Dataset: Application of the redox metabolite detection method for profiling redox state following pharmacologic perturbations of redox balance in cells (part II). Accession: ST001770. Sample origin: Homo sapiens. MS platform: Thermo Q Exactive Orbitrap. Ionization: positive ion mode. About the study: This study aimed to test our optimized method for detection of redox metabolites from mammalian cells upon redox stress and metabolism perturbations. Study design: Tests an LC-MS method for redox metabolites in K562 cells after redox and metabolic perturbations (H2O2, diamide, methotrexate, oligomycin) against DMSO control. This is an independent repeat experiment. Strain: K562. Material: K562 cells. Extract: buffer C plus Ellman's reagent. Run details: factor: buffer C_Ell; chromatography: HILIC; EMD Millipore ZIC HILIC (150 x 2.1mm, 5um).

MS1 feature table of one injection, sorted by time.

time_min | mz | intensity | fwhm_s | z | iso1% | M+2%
18.98 | 77.643 | 9.7e4 | 13 | - | - | -
19.02 | 455.864 | 6.7e5 | 17 | - | - | -
19.02 | 610.864 | 5.1e5 | 15 | - | - | -
19.02 | 488.839 | 5.0e5 | 21 | - | - | -
19.02 | 382.878 | 4.8e5 | 21 | - | - | -
19.02 | 559.855 | 4.5e5 | 21 | - | - | -
19.02 | 625.800 | 4.1e5 | 13 | - | - | -
19.02 | 128.961 | 3.4e5 | 26 | - | - | -
19.02 | 793.764 | 3.4e5 | 17 | - | - | -
19.02 | 169.949 | 3.2e5 | 23 | - | - | -
19.02 | 465.885 | 2.2e5 | 21 | - | - | -
19.02 | 562.329 | 1.8e5 | 9 | - | - | -
19.02 | 778.828 | 1.8e5 | 19 | - | - | -
19.02 | 655.330 | 1.8e5 | 11 | - | - | -
19.02 | 128.936 | 1.5e5 | 11 | - | - | -
19.02 | 527.886 | 1.5e5 | 9 | - | - | -
19.02 | 730.293 | 1.2e5 | 9 | - | - | -
19.02 | 317.915 | 1.1e5 | 17 | - | - | -
19.02 | 584.310 | 1.0e5 | 9 | - | - | -
19.02 | 253.931 | 7.8e4 | 9 | - | - | -
19.05 | 128.943 | 2.4e5 | 9 | - | - | -
19.05 | 895.783 | 1.7e5 | 17 | - | - | -
19.05 | 119.085 | 1.5e5 | 124 | - | - | -
19.05 | 308.885 | 1.4e5 | 24 | - | - | -
19.05 | 549.868 | 9.1e4 | 17 | - | - | -
19.05 | 128.971 | 8.6e4 | 13 | - | - | -
19.09 | 378.878 | 1.3e5 | 13 | - | - | -
19.09 | 235.080 | 1.2e5 | 39 | - | - | -
19.09 | 312.907 | 1.1e5 | 24 | - | - | -
19.09 | 261.120 | 1.0e5 | 41 | - | - | -
19.12 | 72.081 | 1.8e5 | 39 | - | - | -
19.12 | 296.051 | 1.4e5 | 41 | - | - | -
19.12 | 976.664 | 1.2e5 | 11 | - | - | -
19.12 | 378.904 | 9.3e4 | 19 | - | - | -
19.16 | 286.928 | 1.7e5 | 22 | - | - | -
19.16 | 317.191 | 1.3e5 | 19 | - | - | -
19.16 | 266.896 | 7.9e4 | 22 | - | - | -
19.16 | 332.868 | 7.9e4 | 9 | - | - | -
19.16 | 524.835 | 6.9e4 | 9 | - | - | -
19.20 | 707.262 | 1.5e5 | 22 | - | - | -
19.20 | 686.283 | 1.2e5 | 17 | - | - | -
19.20 | 226.936 | 7.5e4 | 15 | - | - | -
19.20 | 376.117 | 7.4e4 | 11 | - | - | -
19.20 | 128.938 | 7.2e4 | 6 | - | - | -
19.20 | 250.188 | 6.2e4 | 30 | - | - | -
19.20 | 127.039 | 4.9e4 | 13 | - | - | -
19.23 | 729.244 | 2.7e5 | 26 | 1 | 27 | -
19.23 | 162.929 | 1.0e5 | 26 | - | - | -
19.23 | 171.100 | 5.0e4 | 15 | - | - | -
19.27 | 685.280 | 3.6e5 | 24 | - | - | -
19.27 | 365.126 | 1.7e5 | 17 | - | - | -
19.27 | 136.950 | 5.1e4 | 20 | - | - | -
19.27 | 177.091 | 4.8e4 | 24 | - | - | -
19.34 | 138.102 | 5.8e4 | 89 | - | - | -
19.38 | 343.144 | 5.3e5 | 41 | 2 | 35 | -
19.38 | 89.107 | 1.1e5 | 24 | - | - | -
19.41 | 396.848 | 4.6e5 | 11 | - | - | -
19.41 | 160.901 | 3.2e5 | 7 | - | - | -
19.41 | 462.819 | 3.1e5 | 9 | - | - | -
19.41 | 568.784 | 2.2e5 | 9 | - | - | -
19.41 | 502.812 | 2.0e5 | 9 | - | - | -
19.41 | 228.006 | 7.2e4 | 15 | - | - | -
19.41 | 149.117 | 4.9e4 | 26 | - | - | -
19.45 | 290.883 | 8.6e5 | 11 | - | - | -
19.45 | 356.855 | 5.4e5 | 11 | - | - | -
19.45 | 184.920 | 5.0e5 | 11 | - | - | -
19.45 | 334.873 | 1.5e5 | 9 | - | - | -
19.45 | 418.856 | 1.3e5 | 9 | - | - | -
19.45 | 224.912 | 8.8e4 | 9 | - | - | -
19.45 | 284.196 | 6.6e4 | 22 | - | - | -
19.45 | 312.892 | 6.2e4 | 9 | - | - | -
19.45 | 226.180 | 5.5e4 | 28 | - | - | -
19.45 | 340.267 | 5.5e4 | 20 | - | - | -
19.45 | 251.185 | 5.1e4 | 28 | - | - | -
19.49 | 266.865 | 8.6e5 | 11 | - | - | -
19.49 | 176.875 | 6.5e5 | 7 | - | - | -
19.49 | 306.857 | 6.2e5 | 9 | - | - | -
19.49 | 372.829 | 3.3e5 | 9 | - | - | -
19.49 | 268.863 | 1.5e5 | 7 | - | - | -
19.49 | 84.911 | 1.1e5 | 20 | - | - | -
19.52 | 200.894 | 5.7e5 | 11 | - | - | -
19.52 | 322.831 | 4.5e5 | 9 | - | - | -
19.52 | 404.777 | 2.6e5 | 9 | - | - | -
19.52 | 366.821 | 1.2e5 | 9 | - | - | -
19.52 | 202.892 | 8.0e4 | 11 | - | - | -
19.52 | 324.829 | 8.0e4 | 9 | - | - | -
19.52 | 156.945 | 5.7e4 | 11 | - | - | -
19.56 | 78.956 | 5.8e5 | 24 | - | - | -
19.56 | 338.805 | 4.5e5 | 11 | - | - | -
19.56 | 382.795 | 2.3e5 | 11 | - | - | -
19.56 | 420.751 | 2.3e5 | 13 | - | - | -
19.56 | 284.837 | 2.2e5 | 13 | - | - | -
19.56 | 460.744 | 1.2e5 | 9 | - | - | -
19.56 | 542.690 | 1.1e5 | 9 | - | - | -
19.56 | 482.751 | 1.1e5 | 13 | - | - | -
19.56 | 340.803 | 1.1e5 | 13 | - | - | -
19.56 | 544.752 | 9.6e4 | 9 | - | - | -
19.56 | 444.795 | 6.6e4 | 11 | - | - | -
19.56 | 344.839 | 6.2e4 | 9 | - | - | -
19.56 | 522.706 | 5.2e4 | 9 | - | - | -
19.56 | 238.891 | 5.0e4 | 9 | - | - | -
19.56 | 606.752 | 5.0e4 | 11 | - | - | -
19.56 | 164.897 | 4.9e4 | 20 | - | - | -
19.60 | 176.865 | 1.3e5 | 20 | - | - | -
19.60 | 558.663 | 1.1e5 | 11 | - | - | -
19.60 | 476.718 | 1.1e5 | 11 | - | - | -
19.60 | 723.236 | 1.1e5 | 15 | - | - | -
19.60 | 520.708 | 1.1e5 | 11 | - | - | -
19.60 | 720.618 | 8.0e4 | 9 | - | - | -
19.60 | 582.707 | 7.9e4 | 9 | - | - | -
19.60 | 782.617 | 7.4e4 | 11 | - | - | -
19.60 | 682.661 | 7.2e4 | 9 | - | - | -
19.60 | 478.716 | 7.1e4 | 9 | - | - | -
19.60 | 644.707 | 6.3e4 | 9 | - | - | -
19.60 | 422.749 | 5.8e4 | 13 | - | - | -
19.60 | 560.661 | 5.5e4 | 11 | - | - | -
19.60 | 744.663 | 5.0e4 | 13 | - | - | -
19.63 | 218.866 | 2.6e5 | 22 | - | - | -
19.63 | 260.857 | 2.5e5 | 22 | - | - | -
19.63 | 538.680 | 8.5e4 | 30 | - | - | -
19.63 | 462.767 | 6.8e4 | 24 | - | - | -
19.67 | 354.779 | 7.1e5 | 24 | - | - | -
19.67 | 398.769 | 4.2e5 | 24 | - | - | -
19.67 | 436.725 | 3.0e5 | 24 | - | - | -
19.67 | 356.777 | 2.3e5 | 24 | - | - | -
19.67 | 498.725 | 2.1e5 | 24 | - | - | -
19.67 | 560.725 | 1.9e5 | 26 | - | - | -
19.67 | 360.813 | 1.9e5 | 24 | - | - | -
19.67 | 460.769 | 1.9e5 | 24 | - | - | -
19.67 | 536.682 | 1.7e5 | 37 | - | - | -
19.67 | 660.682 | 1.6e5 | 22 | - | - | -
19.67 | 492.691 | 1.5e5 | 22 | - | - | -
19.67 | 172.919 | 1.4e5 | 50 | - | - | -
19.67 | 400.767 | 1.4e5 | 26 | - | - | -
19.67 | 598.681 | 1.3e5 | 37 | - | - | -
19.67 | 798.593 | 1.2e5 | 33 | 1 | 43 | 69
19.67 | 736.593 | 1.1e5 | 30 | - | - | -
19.67 | 760.636 | 1.1e5 | 33 | - | - | -
19.67 | 562.724 | 1.0e5 | 17 | - | - | -
19.67 | 336.810 | 9.7e4 | 41 | - | - | -
19.67 | 662.680 | 8.2e4 | 30 | - | - | -
19.67 | 600.679 | 7.9e4 | 17 | - | - | -
19.67 | 898.549 | 7.1e4 | 22 | - | - | -
19.67 | 624.724 | 7.0e4 | 17 | - | - | -
19.67 | 262.855 | 6.6e4 | 22 | - | - | -
19.67 | 362.811 | 6.3e4 | 20 | - | - | -
19.67 | 178.865 | 5.5e4 | 9 | - | - | -
19.67 | 421.173 | 4.9e4 | 26 | - | - | -
19.70 | 638.699 | 3.8e5 | 22 | - | - | -
19.70 | 176.867 | 2.8e5 | 17 | - | - | -
19.70 | 622.725 | 1.6e5 | 20 | - | - | -
19.70 | 438.723 | 1.5e5 | 22 | - | - | -
19.70 | 315.790 | 1.2e5 | 20 | - | - | -
19.70 | 636.637 | 9.9e4 | 35 | - | - | -
19.70 | 698.636 | 9.5e4 | 35 | 1 | 46 | 65
19.70 | 500.723 | 9.3e4 | 22 | - | - | -
19.70 | 836.548 | 8.9e4 | 30 | - | - | -
19.70 | 236.837 | 8.6e4 | 20 | - | - | -
19.70 | 576.635 | 8.5e4 | 35 | - | - | -
19.70 | 380.783 | 7.8e4 | 17 | - | - | -
19.70 | 302.809 | 7.8e4 | 22 | - | - | -
19.70 | 140.917 | 7.6e4 | 26 | - | - | -
19.70 | 332.788 | 6.5e4 | 41 | - | - | -
19.70 | 250.807 | 6.4e4 | 24 | - | - | -
19.70 | 160.894 | 6.3e4 | 22 | - | - | -
19.70 | 838.544 | 6.2e4 | 33 | - | - | -
19.70 | 818.567 | 5.9e4 | 20 | - | - | -
19.70 | 580.697 | 5.9e4 | 20 | - | - | -
19.70 | 638.636 | 5.9e4 | 22 | - | - | -
19.70 | 780.608 | 5.7e4 | 20 | - | - | -
19.70 | 98.926 | 5.7e4 | 15 | - | - | -
19.70 | 322.857 | 5.5e4 | 15 | - | - | -
19.70 | 774.547 | 5.3e4 | 33 | - | - | -
19.70 | 936.504 | 5.3e4 | 26 | - | - | -
19.70 | 584.654 | 5.1e4 | 13 | - | - | -
19.74 | 180.871 | 6.2e5 | 22 | - | - | -
19.74 | 452.699 | 4.6e5 | 22 | - | - | -
19.74 | 676.655 | 3.6e5 | 20 | - | - | -
19.74 | 338.831 | 3.0e5 | 22 | - | - | -
19.74 | 578.698 | 2.9e5 | 22 | - | - | -
19.74 | 678.653 | 2.1e5 | 20 | - | - | -
19.74 | 640.698 | 2.0e5 | 20 | - | - | -
19.74 | 590.610 | 1.9e5 | 22 | - | - | -
19.74 | 508.665 | 1.7e5 | 20 | - | - | -
19.74 | 816.566 | 1.3e5 | 24 | - | - | -
19.74 | 574.637 | 1.3e5 | 33 | - | - | -
19.74 | 852.522 | 1.2e5 | 22 | - | - | -
19.74 | 194.877 | 1.1e5 | 48 | - | - | -
19.74 | 374.749 | 1.1e5 | 17 | - | - | -
19.74 | 878.567 | 8.1e4 | 20 | - | - | -
19.74 | 854.521 | 8.0e4 | 24 | - | - | -
19.74 | 176.812 | 7.0e4 | 17 | - | - | -
19.74 | 518.696 | 6.7e4 | 13 | - | - | -
19.74 | 642.696 | 6.6e4 | 17 | - | - | -
19.74 | 718.609 | 5.5e4 | 26 | - | - | -
19.74 | 174.896 | 5.5e4 | 52 | - | - | -
19.74 | 792.521 | 5.2e4 | 20 | - | - | -
19.78 | 234.839 | 7.7e5 | 20 | - | - | -
19.78 | 372.751 | 6.6e5 | 17 | - | - | -
19.78 | 476.744 | 6.4e5 | 20 | 1 | 6 | 45
19.78 | 514.699 | 4.9e5 | 20 | - | - | -
19.78 | 576.699 | 4.6e5 | 22 | - | - | -
19.78 | 138.919 | 4.4e5 | 24 | - | - | -
19.78 | 614.655 | 3.2e5 | 20 | 1 | 26 | 60
19.78 | 552.656 | 2.8e5 | 20 | 1 | 28 | 66
19.78 | 454.697 | 2.2e5 | 22 | - | - | -
19.78 | 438.788 | 2.0e5 | 20 | - | - | -
19.78 | 752.566 | 1.5e5 | 22 | - | - | -
19.78 | 754.565 | 1.3e5 | 22 | - | - | -
19.78 | 592.609 | 1.3e5 | 24 | - | - | -
19.78 | 538.744 | 1.1e5 | 20 | - | - | -
19.78 | 198.899 | 1.0e5 | 26 | - | - | -
19.78 | 510.663 | 9.8e4 | 20 | - | - | -
19.78 | 250.843 | 9.7e4 | 44 | - | - | -
19.78 | 418.739 | 9.4e4 | 17 | - | - | -
19.78 | 790.521 | 7.3e4 | 22 | - | - | -
19.78 | 738.654 | 6.8e4 | 17 | - | - | -
19.78 | 180.877 | 6.7e4 | 13 | - | - | -
19.78 | 876.569 | 6.6e4 | 22 | - | - | -
19.78 | 228.885 | 5.6e4 | 39 | - | - | -
19.78 | 366.960 | 5.3e4 | 24 | - | - | -
19.78 | 334.159 | 4.9e4 | 22 | - | - | -
19.78 | 674.591 | 4.9e4 | 17 | - | - | -
19.81 | 416.741 | 4.9e5 | 20 | - | - | -
19.81 | 516.698 | 2.5e5 | 20 | - | - | -
19.81 | 776.611 | 2.0e5 | 20 | 1 | 23 | 64
19.81 | 652.611 | 1.7e5 | 22 | 1 | 37 | 67
19.81 | 254.865 | 1.5e5 | 41 | - | - | -
19.81 | 340.829 | 1.0e5 | 20 | - | - | -
19.81 | 696.631 | 9.0e4 | 17 | - | - | -
19.81 | 916.522 | 9.0e4 | 15 | - | - | -
19.81 | 533.677 | 8.6e4 | 24 | - | - | -
19.81 | 494.689 | 8.4e4 | 35 | - | - | -
19.81 | 914.524 | 8.3e4 | 17 | - | - | -
19.81 | 534.676 | 8.2e4 | 20 | - | - | -
19.81 | 440.786 | 8.1e4 | 17 | - | - | -
19.81 | 738.591 | 7.3e4 | 28 | - | - | -
19.81 | 212.852 | 7.1e4 | 46 | - | - | -
19.81 | 544.668 | 6.9e4 | 15 | - | - | -
19.81 | 176.938 | 6.8e4 | 22 | - | - | -
19.81 | 280.827 | 6.6e4 | 20 | - | - | -
19.81 | 456.695 | 6.1e4 | 15 | - | - | -
19.81 | 480.739 | 5.7e4 | 17 | - | - | -
19.81 | 746.610 | 5.6e4 | 20 | - | - | -
19.81 | 618.653 | 5.6e4 | 20 | - | - | -
19.81 | 98.984 | 5.3e4 | 96 | - | - | -
19.81 | 176.888 | 5.3e4 | 11 | - | - | -
19.81 | 756.563 | 4.9e4 | 15 | - | - | -
19.85 | 243.980 | 5.8e5 | 35 | - | - | -
19.85 | 332.161 | 5.6e5 | 41 | 1 | 20 | -
19.85 | 198.923 | 2.6e5 | 39 | - | - | -
19.85 | 232.040 | 2.0e5 | 46 | - | - | -
19.85 | 714.610 | 1.9e5 | 24 | 1 | 34 | 77
19.85 | 277.094 | 1.7e5 | 44 | - | - | -
19.85 | 814.567 | 1.5e5 | 26 | 1 | 43 | -
19.85 | 288.006 | 8.4e4 | 39 | - | - | -
19.85 | 690.566 | 7.7e4 | 20 | - | - | -
19.85 | 515.700 | 6.9e4 | 17 | - | - | -
19.85 | 156.042 | 6.5e4 | 63 | - | - | -
19.85 | 680.652 | 6.2e4 | 22 | - | - | -
19.85 | 757.599 | 5.8e4 | 9 | - | - | -
19.85 | 595.677 | 5.7e4 | 15 | - | - | -
19.85 | 692.563 | 5.7e4 | 22 | - | - | -
19.85 | 364.963 | 5.3e4 | 24 | - | - | -
19.85 | 900.547 | 5.1e4 | 28 | - | - | -
19.85 | 695.632 | 5.1e4 | 15 | - | - | -
19.85 | 764.588 | 4.9e4 | 11 | - | - | -
19.89 | 245.978 | 8.5e4 | 35 | - | - | -
19.89 | 665.631 | 6.1e4 | 17 | - | - | -
19.89 | 707.622 | 4.8e4 | 26 | - | - | -
19.99 | 222.108 | 5.4e4 | 22 | - | - | -
20.07 | 418.756 | 5.8e4 | 39 | - | - | -
20.10 | 558.663 | 9.2e4 | 18 | - | - | -
20.10 | 482.751 | 6.6e4 | 18 | - | - | -
20.14 | 476.718 | 5.8e4 | 13 | - | - | -
20.14 | 782.618 | 5.5e4 | 13 | - | - | -
20.14 | 520.707 | 5.0e4 | 13 | - | - | -
20.14 | 422.749 | 4.8e4 | 15 | - | - | -
20.18 | 382.795 | 9.1e4 | 22 | - | - | -
20.18 | 542.690 | 6.1e4 | 18 | - | - | -
20.18 | 340.804 | 5.1e4 | 13 | - | - | -
20.21 | 282.839 | 3.8e5 | 22 | - | - | -
20.21 | 338.805 | 2.2e5 | 18 | - | - | -
20.21 | 284.837 | 8.8e4 | 22 | - | - | -
20.21 | 404.777 | 8.6e4 | 20 | - | - | -
20.21 | 316.815 | 7.9e4 | 18 | - | - | -
20.21 | 234.833 | 6.8e4 | 20 | - | - | -
20.21 | 376.802 | 5.3e4 | 15 | - | - | -
20.25 | 322.831 | 1.7e5 | 18 | - | - | -
20.25 | 460.744 | 5.6e4 | 18 | - | - | -
20.25 | 360.829 | 5.3e4 | 18 | - | - | -
20.25 | 444.770 | 4.9e4 | 15 | - | - | -
20.29 | 320.836 | 7.3e4 | 20 | - | - | -
20.29 | 212.912 | 7.3e4 | 24 | - | - | -
20.29 | 388.803 | 5.5e4 | 18 | - | - | -
20.29 | 304.862 | 5.4e4 | 26 | - | - | -
20.32 | 144.927 | 9.5e5 | 13 | - | - | -
20.32 | 266.865 | 2.1e5 | 24 | - | - | -
20.32 | 200.894 | 1.8e5 | 24 | - | - | -
20.32 | 238.891 | 1.0e5 | 24 | - | - | -
20.32 | 234.870 | 9.7e4 | 24 | - | - | -
20.32 | 196.878 | 7.2e4 | 28 | - | - | -
20.36 | 306.858 | 8.3e4 | 26 | - | - | -
20.40 | 222.917 | 6.9e4 | 31 | - | - | -
20.40 | 300.841 | 6.3e4 | 28 | - | - | -
20.43 | 156.945 | 1.1e5 | 35 | - | - | -
20.43 | 218.860 | 5.0e4 | 24 | - | - | -
20.47 | 178.903 | 8.0e4 | 35 | - | - | -
20.54 | 146.925 | 6.4e4 | 33 | - | - | -
20.54 | 284.867 | 5.6e4 | 37 | - | - | -
20.83 | 140.971 | 2.6e5 | 31 | - | - | -
